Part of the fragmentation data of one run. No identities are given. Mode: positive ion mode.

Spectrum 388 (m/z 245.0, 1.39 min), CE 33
**s (above 33% of base peak)** 112.9

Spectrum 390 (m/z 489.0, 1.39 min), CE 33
**s (above 33% of base peak)** 245.1
**w (below 8%)** 470.2, 163.2

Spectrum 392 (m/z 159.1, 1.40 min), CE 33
**s (above 33% of base peak)** 159.0
**w (below 8%)** 141.0, 117.9, 102.1, 132.0, 140.0, 142.0, 144.1, 131.1, 130.0, 100.0, 103.0

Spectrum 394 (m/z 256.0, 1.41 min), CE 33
**s (above 33% of base peak)** 239.0

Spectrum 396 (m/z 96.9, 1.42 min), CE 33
**s (above 33% of base peak)** 96.9
**w (below 8%)** 68.9

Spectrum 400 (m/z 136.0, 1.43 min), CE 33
**s (above 33% of base peak)** 136.0, 118.8, 88.9
**m (8-33%)** 107.0
**w (below 8%)** 116.9, 89.9, 109.0

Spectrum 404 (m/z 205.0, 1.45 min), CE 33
**s (above 33% of base peak)** 188.0
**m (8-33%)** 187.3
**w (below 8%)** 186.0, 170.1

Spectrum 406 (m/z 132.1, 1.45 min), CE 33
**s (above 33% of base peak)** 85.9
**w (below 8%)** 132.0

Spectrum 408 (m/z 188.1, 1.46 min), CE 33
**s (above 33% of base peak)** 169.9

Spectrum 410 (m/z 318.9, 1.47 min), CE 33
**s (above 33% of base peak)** 132.0
**w (below 8%)** 188.0

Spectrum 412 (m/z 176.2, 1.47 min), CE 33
**s (above 33% of base peak)** 130.0
**w (below 8%)** 158.9, 158.0

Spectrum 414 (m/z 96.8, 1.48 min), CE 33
**s (above 33% of base peak)** 96.9, 96.0

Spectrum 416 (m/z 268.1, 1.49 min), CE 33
**s (above 33% of base peak)** 135.9

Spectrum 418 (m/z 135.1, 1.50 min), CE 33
**s (above 33% of base peak)** 88.9
**w (below 8%)** 135.0

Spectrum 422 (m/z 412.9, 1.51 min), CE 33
**s (above 33% of base peak)** 279.0
**m (8-33%)** 148.9, 205.0
**w (below 8%)** 135.1

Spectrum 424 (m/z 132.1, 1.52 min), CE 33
**s (above 33% of base peak)** 85.9
**w (below 8%)** 131.9

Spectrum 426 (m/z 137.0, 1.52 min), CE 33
**s (above 33% of base peak)** 89.9, 89.1
**w (below 8%)** 91.0

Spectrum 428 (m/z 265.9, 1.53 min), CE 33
**s (above 33% of base peak)** 233.9, 176.0, 190.1
**m (8-33%)** 135.0, 132.0, 252.0, 220.2, 188.1, 251.2
**w (below 8%)** 216.2, 189.5, 248.2, 247.3, 161.2

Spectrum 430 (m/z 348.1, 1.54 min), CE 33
**s (above 33% of base peak)** 136.0
**m (8-33%)** 330.1
**w (below 8%)** 137.0, 119.0, 331.1, 268.2, 153.1

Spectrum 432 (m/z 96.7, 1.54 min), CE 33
**s (above 33% of base peak)** 96.9
**w (below 8%)** 69.0

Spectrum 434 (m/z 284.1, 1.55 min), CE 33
**s (above 33% of base peak)** 152.0

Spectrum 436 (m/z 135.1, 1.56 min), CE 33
**s (above 33% of base peak)** 88.9
**w (below 8%)** 135.0

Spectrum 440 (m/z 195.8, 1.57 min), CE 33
**s (above 33% of base peak)** 163.9
**m (8-33%)** 163.2, 177.1
**w (below 8%)** 178.0, 181.9, 179.1

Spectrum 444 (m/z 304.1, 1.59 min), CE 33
**s (above 33% of base peak)** 286.9
**m (8-33%)** 199.1, 286.1
**w (below 8%)** 285.2

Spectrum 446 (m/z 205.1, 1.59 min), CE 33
**s (above 33% of base peak)** 187.0, 186.1
**m (8-33%)** 170.1, 149.0, 169.1, 188.0
**w (below 8%)** 174.1, 175.0, 196.4

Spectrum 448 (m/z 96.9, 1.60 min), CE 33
**s (above 33% of base peak)** 96.9
**w (below 8%)** 69.0

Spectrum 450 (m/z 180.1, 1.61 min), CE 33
**s (above 33% of base peak)** 162.9, 134.0, 133.0
**m (8-33%)** 135.1, 162.0, 132.0, 160.9
**w (below 8%)** 148.0, 150.9, 147.1, 122.9

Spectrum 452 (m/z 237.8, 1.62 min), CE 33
**s (above 33% of base peak)** 213.1, 185.1
**m (8-33%)** 72.0, 147.0, 214.1, 146.0
**w (below 8%)** 220.9, 220.0, 219.1, 226.0, 228.9, 128.9, 186.2, 130.0

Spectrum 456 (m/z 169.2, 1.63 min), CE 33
**s (above 33% of base peak)** 152.0
**m (8-33%)** 123.1
**w (below 8%)** 140.9

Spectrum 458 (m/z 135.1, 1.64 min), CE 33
**s (above 33% of base peak)** 88.9
**m (8-33%)** 135.1
**w (below 8%)** 115.9, 107.0

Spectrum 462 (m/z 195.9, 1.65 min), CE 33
**s (above 33% of base peak)** 163.8
**m (8-33%)** 163.1, 177.1
**w (below 8%)** 178.0, 181.8, 179.0

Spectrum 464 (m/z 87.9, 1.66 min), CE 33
**s (above 33% of base peak)** 87.9
**w (below 8%)** 71.0

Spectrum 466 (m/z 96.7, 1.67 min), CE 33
**s (above 33% of base peak)** 96.9, 96.0

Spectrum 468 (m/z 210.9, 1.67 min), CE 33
**s (above 33% of base peak)** 193.0, 177.9
**m (8-33%)** 192.3, 175.0
**w (below 8%)** 194.1, 88.0, 164.0, 195.7, 165.0

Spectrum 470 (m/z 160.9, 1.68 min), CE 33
**s (above 33% of base peak)** 144.0
**m (8-33%)** 88.0, 106.9, 142.9, 161.0, 132.1, 128.9, 141.9
**w (below 8%)** 105.8, 129.9, 133.1, 86.8, 118.1, 117.0

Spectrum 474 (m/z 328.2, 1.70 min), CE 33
**s (above 33% of base peak)** 148.9, 293.0
**m (8-33%)** 310.9, 131.0, 292.0, 195.1
**w (below 8%)** 309.9, 194.1

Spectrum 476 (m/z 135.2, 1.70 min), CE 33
**s (above 33% of base peak)** 88.9
**m (8-33%)** 135.1
**w (below 8%)** 115.9, 116.9, 107.0

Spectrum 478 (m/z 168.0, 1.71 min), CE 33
**s (above 33% of base peak)** 150.9
**w (below 8%)** 135.0, 122.0, 120.9, 149.0

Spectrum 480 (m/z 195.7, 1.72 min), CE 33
**s (above 33% of base peak)** 163.9
**m (8-33%)** 177.2, 163.1
**w (below 8%)** 178.2, 181.8, 179.2

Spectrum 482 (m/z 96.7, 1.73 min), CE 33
**s (above 33% of base peak)** 96.9, 95.9

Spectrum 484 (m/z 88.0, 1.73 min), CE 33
**s (above 33% of base peak)** 87.9
**w (below 8%)** 71.0

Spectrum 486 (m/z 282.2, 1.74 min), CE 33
**s (above 33% of base peak)** 229.1, 246.9
**m (8-33%)** 136.0
**w (below 8%)** 163.1, 84.9, 264.2, 211.1, 206.9, 144.9

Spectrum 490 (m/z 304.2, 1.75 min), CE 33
**s (above 33% of base peak)** 286.9
**m (8-33%)** 199.1, 286.3
**w (below 8%)** 285.4, 110.8

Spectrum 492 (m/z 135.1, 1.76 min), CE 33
**s (above 33% of base peak)** 88.9
**m (8-33%)** 135.2
**w (below 8%)** 115.8, 116.9, 106.9

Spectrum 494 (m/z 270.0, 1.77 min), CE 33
**s (above 33% of base peak)** 253.0

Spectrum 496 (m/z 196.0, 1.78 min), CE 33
**s (above 33% of base peak)** 163.9
**m (8-33%)** 163.2, 177.0
**w (below 8%)** 178.1, 179.0, 181.8

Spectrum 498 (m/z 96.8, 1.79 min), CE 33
**s (above 33% of base peak)** 96.9
**w (below 8%)** 68.9

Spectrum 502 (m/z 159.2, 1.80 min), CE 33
**s (above 33% of base peak)** 159.0
**m (8-33%)** 131.0
**w (below 8%)** 141.0, 102.1, 132.1, 140.0, 118.0, 103.0

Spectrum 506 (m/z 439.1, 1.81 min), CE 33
**s (above 33% of base peak)** 220.0
**m (8-33%)** 174.1

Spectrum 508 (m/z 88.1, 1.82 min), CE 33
**s (above 33% of base peak)** 88.0
**w (below 8%)** 87.0

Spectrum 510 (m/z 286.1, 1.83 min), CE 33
**s (above 33% of base peak)** 106.0
**m (8-33%)** 268.1

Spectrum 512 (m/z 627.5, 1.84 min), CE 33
**s (above 33% of base peak)** 219.3, 570.4, 544.4
**m (8-33%)** 571.5, 545.4, 584.6, 211.1, 220.2, 188.2, 465.4
**w (below 8%)** 285.2, 609.6, 391.4, 447.5

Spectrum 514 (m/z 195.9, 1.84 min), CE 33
**s (above 33% of base peak)** 163.9
**m (8-33%)** 177.1, 138.1
**w (below 8%)** 178.1, 181.7, 179.0

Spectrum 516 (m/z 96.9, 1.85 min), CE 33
**s (above 33% of base peak)** 96.9, 95.8

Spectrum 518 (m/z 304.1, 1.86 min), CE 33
**s (above 33% of base peak)** 287.0, 286.4
**m (8-33%)** 199.1
**w (below 8%)** 111.0, 185.1

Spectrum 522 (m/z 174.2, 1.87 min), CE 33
**s (above 33% of base peak)** 128.0, 127.0
**m (8-33%)** 126.1
**w (below 8%)** 156.9, 155.9

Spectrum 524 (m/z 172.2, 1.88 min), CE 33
**s (above 33% of base peak)** 126.1, 127.0
**m (8-33%)** 125.1
**w (below 8%)** 155.1, 124.2, 156.2, 154.1

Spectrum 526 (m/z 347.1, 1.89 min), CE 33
**s (above 33% of base peak)** 174.0, 173.0
**w (below 8%)** 172.2, 175.1, 128.0, 127.1

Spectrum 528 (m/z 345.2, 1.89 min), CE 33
**s (above 33% of base peak)** 172.1, 173.0, 174.2, 171.1
**w (below 8%)** 126.2, 127.1, 128.1, 125.1

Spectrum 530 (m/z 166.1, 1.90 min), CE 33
**s (above 33% of base peak)** 119.9
**w (below 8%)** 149.1

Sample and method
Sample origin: Nicotiana tabacum
Sample: strain: White Burley; material: leaf; method: LC-MS positive ion mode, Thermo LTQ
Dataset: M-CMV infected Nicotiana tabacum
Repository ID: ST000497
